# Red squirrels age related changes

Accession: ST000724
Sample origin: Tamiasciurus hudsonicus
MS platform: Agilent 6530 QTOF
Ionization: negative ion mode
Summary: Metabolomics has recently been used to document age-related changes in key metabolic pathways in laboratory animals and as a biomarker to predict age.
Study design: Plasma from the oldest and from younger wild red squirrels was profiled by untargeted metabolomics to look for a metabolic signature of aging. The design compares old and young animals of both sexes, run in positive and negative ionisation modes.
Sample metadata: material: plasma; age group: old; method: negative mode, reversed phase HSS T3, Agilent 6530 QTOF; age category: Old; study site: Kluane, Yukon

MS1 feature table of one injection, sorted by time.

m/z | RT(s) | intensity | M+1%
857.542 | 1489 | 2.9e3 | -
808.534 | 1489 | 2.2e3 | -
586.501 | 1489 | 1.6e3 | -
801.611 | 1491 | 6.3e3 | -
713.545 | 1491 | 5.0e3 | 35
712.528 | 1492 | 6.6e3 | -
791.546 | 1492 | 8.7e3 | -
788.580 | 1493 | 7.9e3 | 51
857.525 | 1493 | 3.0e3 | -
780.553 | 1493 | 1.6e3 | 50
863.560 | 1493 | 1.6e3 | -
515.289 | 1494 | 5.5e3 | 29
754.542 | 1494 | 3.0e3 | 64
891.529 | 1494 | 1.6e3 | 45
837.648 | 1495 | 5.6e3 | -
839.642 | 1495 | 3.7e3 | 44
413.363 | 1495 | 1.8e3 | 37
745.558 | 1495 | 1.4e3 | -
403.335 | 1495 | 4.2e3 | 30
797.550 | 1495 | 3.9e3 | -
757.705 | 1495 | 3.6e3 | 53
819.648 | 1495 | 2.6e3 | -
470.288 | 1495 | 2.2e3 | 39
735.721 | 1495 | 1.7e3 | -
467.285 | 1496 | 2.7e3 | -
890.526 | 1496 | 2.1e3 | -
468.287 | 1496 | 1.6e3 | 49
872.564 | 1496 | 1.0e4 | 54
824.581 | 1496 | 2.9e3 | 54
540.312 | 1497 | 5.5e3 | 48
802.569 | 1497 | 1.8e3 | -
940.549 | 1497 | 1.8e3 | -
132.941 | 1497 | 1.4e3 | -
798.548 | 1497 | 2.2e3 | 47
777.609 | 1498 | 3.0e3 | -
827.625 | 1498 | 2.5e3 | -
465.305 | 1498 | 1.9e3 | -
906.585 | 1499 | 2.7e3 | 60
680.624 | 1499 | 1.4e3 | -
173.929 | 1499 | 7.1e3 | -
868.565 | 1499 | 6.3e3 | 57
147.927 | 1499 | 1.5e3 | -
217.952 | 1500 | 8.2e3 | 20
946.580 | 1500 | 6.0e3 | 54
134.865 | 1500 | 1.7e3 | -
836.579 | 1500 | 1.6e3 | -
818.561 | 1500 | 1.5e3 | 59
733.576 | 1500 | 1.5e3 | 38
102.948 | 1500 | 1.4e3 | -
129.936 | 1500 | 6.2e3 | -
174.955 | 1500 | 3.5e3 | -
134.869 | 1500 | 2.0e3 | -
163.896 | 1500 | 1.6e3 | -
339.200 | 1501 | 7.6e3 | 25
789.612 | 1501 | 6.2e3 | -
231.932 | 1501 | 1.8e3 | -
203.972 | 1501 | 1.4e3 | -
814.596 | 1501 | 8.8e3 | 52
820.564 | 1501 | 8.4e3 | 48
898.579 | 1501 | 5.7e3 | 55
842.593 | 1501 | 5.4e3 | 50
701.551 | 1501 | 1.5e3 | 44
888.561 | 1501 | 1.5e3 | 51
859.535 | 1501 | 1.5e3 | -
762.544 | 1502 | 8.1e3 | 48
834.540 | 1502 | 1.9e3 | -
922.580 | 1502 | 3.9e3 | 52
649.461 | 1502 | 2.4e3 | 46
786.546 | 1502 | 1.5e3 | 53
778.544 | 1503 | 1.5e3 | -
659.490 | 1503 | 9.0e3 | 43
753.566 | 1503 | 1.4e3 | -
754.545 | 1504 | 2.4e3 | -
672.580 | 1506 | 1.9e3 | -
777.562 | 1509 | 1.5e3 | -
916.540 | 1511 | 2.4e3 | 69
834.553 | 1511 | 1.6e3 | 51
780.558 | 1512 | 3.3e3 | 54
800.620 | 1512 | 1.7e3 | 53
842.589 | 1512 | 1.4e3 | 57
601.515 | 1513 | 5.6e3 | -
810.531 | 1513 | 2.5e3 | 50
794.566 | 1514 | 3.4e3 | 44
826.591 | 1514 | 2.0e3 | 53
898.579 | 1514 | 9.8e3 | 52
147.927 | 1514 | 2.0e3 | -
948.593 | 1514 | 2.0e3 | 66
922.581 | 1514 | 1.8e3 | 45
415.226 | 1514 | 1.7e3 | -
764.571 | 1515 | 4.7e3 | 46
870.580 | 1515 | 2.3e3 | 54
792.554 | 1515 | 9.4e3 | 47
597.305 | 1515 | 2.2e3 | -
756.556 | 1515 | 1.9e3 | 57
171.942 | 1515 | 1.4e3 | -
834.536 | 1516 | 2.3e3 | -
159.947 | 1516 | 1.8e3 | -
134.864 | 1516 | 1.6e3 | -
802.586 | 1517 | 2.3e3 | -
788.577 | 1517 | 1.7e3 | 52
700.529 | 1517 | 8.3e3 | 40
770.566 | 1517 | 3.0e3 | 44
808.564 | 1517 | 2.7e3 | 56
901.674 | 1517 | 2.7e3 | 61
730.539 | 1517 | 2.5e3 | 44
859.609 | 1517 | 2.4e3 | -
803.602 | 1517 | 1.5e3 | -
129.936 | 1518 | 8.4e3 | -
886.567 | 1518 | 4.5e3 | 59
769.556 | 1518 | 3.6e3 | -
218.955 | 1518 | 2.5e3 | -
715.549 | 1518 | 2.0e3 | 34
828.577 | 1518 | 1.7e3 | 47
966.564 | 1519 | 2.0e3 | 63
864.607 | 1520 | 2.0e3 | 52
992.580 | 1520 | 1.8e3 | -
862.584 | 1520 | 4.4e3 | 51
362.947 | 1520 | 2.5e3 | 29
203.972 | 1520 | 1.9e3 | -
814.597 | 1521 | 7.0e3 | 52
163.897 | 1521 | 5.9e3 | -
231.931 | 1521 | 2.2e3 | -
325.184 | 1521 | 1.6e3 | -
102.946 | 1521 | 1.5e3 | -
794.539 | 1522 | 3.5e3 | -
841.621 | 1522 | 1.9e3 | -
868.608 | 1522 | 1.0e4 | 57
842.540 | 1522 | 3.5e3 | 53
381.375 | 1522 | 2.7e3 | 28
936.592 | 1522 | 2.2e3 | 59
121.905 | 1522 | 1.5e3 | -
164.922 | 1522 | 1.4e3 | -
806.604 | 1523 | 1.7e3 | -
926.588 | 1524 | 2.0e3 | -
510.294 | 1524 | 2.0e3 | -
914.567 | 1524 | 1.8e3 | -
780.562 | 1524 | 3.7e3 | 54
685.507 | 1525 | 6.4e3 | 45
675.476 | 1525 | 3.9e3 | 50
715.575 | 1525 | 4.7e3 | 50
764.555 | 1525 | 2.2e3 | 42
509.289 | 1526 | 5.0e3 | -
833.521 | 1526 | 3.8e3 | -
871.610 | 1526 | 3.5e3 | 57
834.553 | 1526 | 2.2e3 | 48
840.611 | 1526 | 3.0e3 | -
794.584 | 1526 | 2.7e3 | 80
762.542 | 1526 | 2.3e3 | 56
862.562 | 1526 | 1.9e3 | -
702.545 | 1527 | 7.8e3 | 42
756.555 | 1527 | 4.1e3 | 51
735.594 | 1527 | 2.6e3 | 64
636.558 | 1527 | 8.2e3 | 44
626.529 | 1527 | 2.4e3 | 43
948.596 | 1527 | 2.2e3 | 54
870.586 | 1527 | 2.2e3 | -
943.557 | 1527 | 1.9e3 | 51
838.597 | 1528 | 8.2e3 | 50
661.505 | 1528 | 6.3e3 | 47
924.595 | 1528 | 1.0e4 | 55
651.476 | 1529 | 6.5e3 | 44
942.556 | 1530 | 2.9e3 | -
850.473 | 1530 | 3.2e3 | 59
818.535 | 1531 | 6.3e3 | 55
868.607 | 1531 | 6.6e3 | 64
602.529 | 1531 | 2.7e3 | 52
612.558 | 1532 | 3.6e3 | 49
780.557 | 1532 | 1.6e3 | -
864.605 | 1532 | 2.5e3 | 52
796.562 | 1533 | 3.7e3 | 40
874.580 | 1533 | 3.6e3 | 55
814.599 | 1533 | 3.5e3 | 50
766.656 | 1534 | 1.5e3 | 64
742.531 | 1535 | 7.4e3 | 58
930.547 | 1535 | 1.8e3 | 48
794.535 | 1535 | 7.5e3 | 54
834.576 | 1535 | 4.3e3 | 50
826.474 | 1535 | 2.0e3 | 67
784.509 | 1536 | 1.7e3 | -
339.200 | 1536 | 8.8e3 | -
912.594 | 1536 | 4.9e3 | 54
883.615 | 1536 | 2.0e3 | -
914.579 | 1536 | 1.8e3 | 51
980.577 | 1536 | 1.6e3 | 62
866.621 | 1536 | 1.6e3 | -
756.557 | 1536 | 1.5e3 | 51
173.926 | 1537 | 7.5e3 | -
902.567 | 1537 | 1.7e3 | -
155.866 | 1537 | 1.5e3 | -
859.555 | 1537 | 1.7e3 | -
362.946 | 1538 | 2.5e3 | -
153.868 | 1538 | 2.0e3 | -
192.928 | 1538 | 1.7e3 | -
614.529 | 1539 | 5.0e3 | 45
898.579 | 1539 | 2.3e3 | -
976.580 | 1539 | 1.6e3 | 59
710.503 | 1539 | 1.5e3 | 49
908.600 | 1539 | 6.1e3 | 56
888.567 | 1539 | 1.4e3 | -
624.557 | 1540 | 7.6e3 | 44
